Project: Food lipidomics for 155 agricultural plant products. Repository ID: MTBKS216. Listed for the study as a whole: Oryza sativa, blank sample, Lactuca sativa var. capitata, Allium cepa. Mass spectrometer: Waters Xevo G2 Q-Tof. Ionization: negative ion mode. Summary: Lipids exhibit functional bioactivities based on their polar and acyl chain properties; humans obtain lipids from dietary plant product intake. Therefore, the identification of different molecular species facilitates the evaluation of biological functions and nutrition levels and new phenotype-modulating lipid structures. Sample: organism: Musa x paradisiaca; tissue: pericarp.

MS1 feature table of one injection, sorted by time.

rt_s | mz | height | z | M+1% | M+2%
577 | 695.464 | 8.2e2 | - | - | -
578 | 134.037 | 2.8e2 | - | - | -
578 | 697.482 | 3.9e2 | - | - | -
578 | 673.484 | 6.8e2 | - | - | -
578 | 257.823 | 2.8e2 | - | - | -
578 | 221.843 | 5.4e2 | - | - | -
579 | 320.718 | 3.0e2 | - | - | -
579 | 148.052 | 3.9e2 | - | - | -
579 | 199.803 | 2.2e2 | - | - | -
579 | 263.889 | 2.1e2 | - | - | -
579 | 669.453 | 8.0e2 | - | - | -
579 | 142.882 | 4.3e2 | - | - | -
579 | 204.935 | 2.3e2 | - | - | -
580 | 123.056 | 2.9e2 | - | - | -
580 | 106.043 | 2.7e2 | - | - | -
580 | 162.844 | 2.3e2 | - | - | -
580 | 174.959 | 3.8e2 | - | - | -
581 | 197.814 | 5.1e2 | - | - | -
581 | 255.821 | 3.4e2 | - | - | -
581 | 670.462 | 3.4e2 | - | - | -
581 | 300.199 | 4.2e2 | - | - | -
581 | 139.005 | 2.0e2 | - | - | -
581 | 288.756 | 2.3e2 | - | - | -
581 | 693.452 | 7.1e2 | - | - | -
582 | 670.451 | 2.6e2 | - | - | -
582 | 142.883 | 4.9e2 | - | - | -
582 | 137.035 | 4.2e2 | - | - | -
582 | 673.487 | 3.4e2 | - | - | -
582 | 319.226 | 1.9e2 | - | - | -
582 | 255.825 | 3.0e2 | - | - | -
583 | 136.051 | 3.6e2 | - | - | -
583 | 320.715 | 3.2e2 | - | - | -
583 | 146.965 | 2.8e2 | - | - | -
583 | 697.485 | 4.5e2 | - | - | -
583 | 187.942 | 3.6e2 | - | - | -
583 | 824.798 | 4.9e2 | - | - | -
583 | 221.842 | 6.0e2 | - | - | -
584 | 670.443 | 6.6e2 | - | - | -
584 | 322.714 | 4.9e2 | - | - | -
584 | 199.808 | 3.4e2 | - | - | -
584 | 734.457 | 2.3e2 | - | - | -
585 | 164.837 | 4.8e2 | - | - | -
585 | 221.840 | 4.6e2 | - | - | -
585 | 756.439 | 3.4e2 | - | - | -
585 | 122.039 | 1.9e2 | - | - | -
585 | 144.885 | 4.9e2 | - | - | -
586 | 167.048 | 3.7e2 | - | - | -
586 | 142.878 | 3.1e2 | - | - | -
586 | 146.967 | 2.0e2 | - | - | -
586 | 231.937 | 3.2e2 | - | - | -
586 | 110.039 | 1.9e2 | - | - | -
586 | 824.795 | 6.7e2 | - | - | -
586 | 146.880 | 3.0e2 | - | - | -
586 | 182.836 | 2.6e2 | - | - | -
586 | 197.809 | 7.5e2 | - | - | -
587 | 109.039 | 7.9e2 | - | - | -
587 | 672.469 | 6.1e2 | - | - | -
587 | 756.422 | 1.8e2 | - | - | -
587 | 122.037 | 3.5e2 | - | - | -
587 | 201.955 | 1.9e2 | - | - | -
588 | 146.964 | 4.0e2 | - | - | -
588 | 136.053 | 3.5e2 | - | - | -
588 | 257.821 | 2.8e2 | - | - | -
588 | 142.884 | 4.9e2 | - | - | -
588 | 673.482 | 3.2e2 | - | - | -
588 | 119.947 | 2.1e2 | - | - | -
588 | 123.058 | 3.7e2 | - | - | -
588 | 159.975 | 2.6e2 | - | - | -
588 | 318.713 | 2.3e2 | - | - | -
589 | 699.506 | 2.3e2 | - | - | -
589 | 139.007 | 2.0e2 | - | - | -
589 | 697.485 | 3.8e2 | - | - | -
589 | 182.837 | 2.5e2 | - | - | -
589 | 121.037 | 4.0e2 | - | - | -
589 | 672.455 | 2.8e2 | - | - | -
590 | 320.714 | 4.7e2 | - | - | -
590 | 695.478 | 3.5e2 | - | - | -
590 | 186.931 | 2.0e2 | - | - | -
590 | 106.037 | 3.2e2 | - | - | -
590 | 106.043 | 1.9e2 | - | - | -
590 | 134.036 | 2.3e2 | - | - | -
590 | 698.469 | 2.0e2 | - | - | -
591 | 221.843 | 3.1e2 | - | - | -
591 | 201.954 | 3.1e2 | - | - | -
591 | 162.841 | 1.9e2 | - | - | -
591 | 144.885 | 5.1e2 | - | - | -
591 | 895.866 | 1.9e2 | - | - | -
591 | 187.943 | 3.5e2 | - | - | -
592 | 320.719 | 4.1e2 | - | - | -
592 | 322.716 | 5.0e2 | - | - | -
592 | 101.932 | 2.6e2 | - | - | -
592 | 124.057 | 2.4e2 | - | - | -
592 | 319.223 | 1.8e2 | - | - | -
593 | 293.174 | 5.7e2 | - | - | -
593 | 142.881 | 4.8e2 | - | - | -
593 | 160.843 | 2.6e2 | - | - | -
593 | 106.042 | 4.1e2 | - | - | -
593 | 324.715 | 2.9e2 | - | - | -
593 | 377.277 | 2.8e2 | - | - | -
593 | 231.931 | 2.3e2 | - | - | -
